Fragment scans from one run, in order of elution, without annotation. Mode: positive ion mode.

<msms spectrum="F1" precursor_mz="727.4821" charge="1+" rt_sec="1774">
<peak_mz>241.8669 271.0084 332.6684 336.8325 406.2120 419.2750 497.6963 505.3593 507.1943 522.7756 558.7539 588.9931 590.9407 597.7017 605.3900 613.7018 634.5287 640.8586 641.3697 642.2117 643.1581 654.4955 659.7035 669.1277 670.4707 675.9443 680.5178 693.0524</peak_mz>
<rel_int>148 141 171 111 103 142 232 118 107 87 255 270 369 179 101 141 118 172 409 75 229 341 92 81 79 153 999 408</rel_int>
</msms>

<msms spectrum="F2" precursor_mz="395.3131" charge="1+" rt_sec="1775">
<peak_mz>172.2052 174.0690 191.0874 221.0780 225.1715 250.8149 259.8098 268.0886 271.2578 281.1947 282.3477 296.0516 297.2346 309.1222 312.9587 319.0312 326.2906 326.8155 327.3159 327.9810 334.9227 341.1117 348.1413 348.9279 351.2426 353.1764 358.1495 359.4232</peak_mz>
<rel_int>99 182 131 186 112 267 999 134 273 103 244 94 268 127 140 105 145 417 226 639 340 138 469 393 188 741 143 223</rel_int>
</msms>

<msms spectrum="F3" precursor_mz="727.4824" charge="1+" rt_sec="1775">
<peak_mz>385.7540 429.2336 459.2195 467.5015 469.0951 504.4494 521.0691 523.6964 534.0002 536.8727 554.3074 569.5625 589.8217 590.7421 597.4321 618.1191 642.6555 644.5710 656.5909 658.7655 668.1960 680.0134 680.8157 681.4246 682.0646 690.7806 703.2462 717.1241</peak_mz>
<rel_int>244 325 87 148 139 136 143 400 136 124 89 351 148 589 266 124 117 210 231 495 149 376 999 480 211 90 190 161</rel_int>
</msms>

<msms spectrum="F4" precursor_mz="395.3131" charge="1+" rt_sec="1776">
<peak_mz>128.1667 150.1117 168.1964 211.1295 224.0412 228.2825 241.8685 257.8753 258.7386 260.1115 266.7462 278.0349 282.0272 284.0095 299.0235 309.1998 311.0378 322.1212 326.3186 338.9569 340.2973 343.2965 345.8698 348.2583 350.0892 353.1883 361.1228 365.1839</peak_mz>
<rel_int>61 85 120 87 159 82 113 170 211 164 404 262 96 263 115 89 554 93 283 189 151 95 206 256 205 999 123 300</rel_int>
</msms>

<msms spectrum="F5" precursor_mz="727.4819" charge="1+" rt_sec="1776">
<peak_mz>334.0038 360.9167 452.5411 454.0463 454.9167 457.0247 467.2527 472.7032 502.1981 505.4977 522.5261 524.5425 590.8302 595.0000 607.2008 609.2458 634.7302 639.5662 640.4118 641.3854 641.9482 644.2589 654.9687 658.0118 658.8930 669.6312 670.5139 680.8039</peak_mz>
<rel_int>411 77 133 73 53 105 204 284 116 342 446 145 656 59 83 456 429 199 254 999 486 362 147 958 267 413 251 849</rel_int>
</msms>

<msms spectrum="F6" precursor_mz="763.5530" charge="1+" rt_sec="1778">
<peak_mz>329.2328 351.1594 393.0143 483.3308 500.0182 537.5349 538.2444 542.9481 564.1332 576.2064 595.7775 626.6654 628.5137 636.8339 655.2964 658.6224 676.4350 678.6876 694.7846 695.5915 698.5644 703.4930 705.6700 716.8251 719.6758 726.5856 727.4211 728.6767</peak_mz>
<rel_int>178 218 296 169 168 203 198 147 116 124 114 439 197 137 130 145 260 536 629 999 220 142 181 782 161 230 553 902</rel_int>
</msms>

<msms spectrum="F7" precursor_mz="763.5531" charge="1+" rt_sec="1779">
<peak_mz>355.0331 373.4258 415.8358 426.2312 449.0629 490.5988 523.3731 557.5243 577.1479 624.9581 626.5568 629.6887 636.6222 644.5439 648.0884 652.2557 659.6188 666.6951 674.1160 678.8589 681.5092 684.9479 694.8341 695.4922 700.8401 703.0339 716.8427 718.4586</peak_mz>
<rel_int>164 263 166 291 258 376 236 227 488 113 331 129 233 226 206 357 173 169 121 121 366 308 999 259 379 180 991 155</rel_int>
</msms>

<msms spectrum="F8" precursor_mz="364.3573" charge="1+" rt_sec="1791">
<peak_mz>121.0522 135.1190 137.0580 149.1369 155.9697 163.1542 167.1958 177.1576 191.1219 210.1849 222.2472 224.2085 226.9755 238.1317 246.7867 252.0839 253.1299 265.2573 266.2448 280.2820 280.9998 282.2704 283.2074 294.2780 295.2970 296.8672 308.2222 329.3008</peak_mz>
<rel_int>86 121 29 135 28 94 24 60 51 174 34 120 59 115 42 43 43 141 100 46 38 999 218 55 40 112 96 24</rel_int>
</msms>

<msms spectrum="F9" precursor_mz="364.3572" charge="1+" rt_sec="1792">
<peak_mz>109.1343 114.1129 121.1376 128.1732 163.1047 168.1593 177.1739 182.1711 191.2361 195.1207 196.2413 196.9267 210.2447 224.1464 227.0089 238.1264 247.2797 248.2706 252.1350 265.3070 266.2378 280.1340 282.2510 283.2429 294.1804 296.8274 308.2606 309.3848</peak_mz>
<rel_int>37 52 79 48 119 74 60 75 41 36 189 45 155 115 55 101 248 53 92 209 94 130 999 131 145 55 90 61</rel_int>
</msms>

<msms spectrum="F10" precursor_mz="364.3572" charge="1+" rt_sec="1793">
<peak_mz>109.1097 114.0357 121.1303 135.1215 149.1532 153.1930 163.2121 167.2083 168.1676 177.0862 182.1662 191.1398 195.0978 196.1037 226.2632 227.0850 238.2573 247.1694 252.2147 265.3003 266.1775 280.3227 282.2621 283.1857 294.2746 296.8940 308.3640 309.2804</peak_mz>
<rel_int>80 45 94 153 189 30 93 34 56 65 70 50 36 162 35 48 57 366 83 203 129 74 999 187 140 31 144 30</rel_int>
</msms>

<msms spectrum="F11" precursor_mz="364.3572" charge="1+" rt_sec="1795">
<peak_mz>107.1312 109.1322 121.0800 135.0915 151.1720 163.1623 168.1520 170.2051 177.0639 182.0916 191.0797 195.1840 196.1279 224.1582 226.8582 238.2675 247.1580 248.3076 252.1230 265.1924 266.1935 280.3351 281.2361 282.2505 283.2112 294.3448 308.2900 322.2438</peak_mz>
<rel_int>49 46 85 110 32 77 42 33 62 71 82 33 150 89 55 63 286 57 63 167 91 79 31 999 168 103 78 60</rel_int>
</msms>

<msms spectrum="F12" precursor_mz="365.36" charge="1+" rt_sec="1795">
<peak_mz>107.1372 109.1339 121.1267 135.1364 139.1603 149.1910 153.1310 163.1968 182.1219 191.1287 196.1653 198.1353 210.1178 224.2106 238.2272 247.2268 248.1624 252.1733 265.2310 266.2138 280.2351 282.2521 283.2209 284.2531 294.2712 295.3365 308.2684 323.3025</peak_mz>
<rel_int>45 33 74 150 38 117 39 103 109 44 126 38 119 127 67 365 85 72 170 124 72 999 219 275 125 39 117 30</rel_int>
</msms>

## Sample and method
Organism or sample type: Thalassiosira pseudonana
Mass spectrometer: Thermo Scientific LTQ FT Ultra
Preparation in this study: Extracts reconstituted in 90:10 water:acetonitrile; reverse-phase Synergi Fusion-RP column; LTQ FT Ultra, ESI positive, m/z 100-1000.
Study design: The study characterizes dissolved organic matter produced by the diatom Thalassiosira pseudonana using untargeted metabolomics. It profiles both intracellular (endo) and extracellular (exo) metabolites.
Sample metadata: method: reverse phase LC, LTQ FT Ultra, ESI positive; extract: 90:10 water:acetonitrile
Dataset: MetaboLights MTBLS144 - GNPS Dissolved organic matter produced by Thalassiosira pseudonana
Keywords: Thalassiosira pseudonana
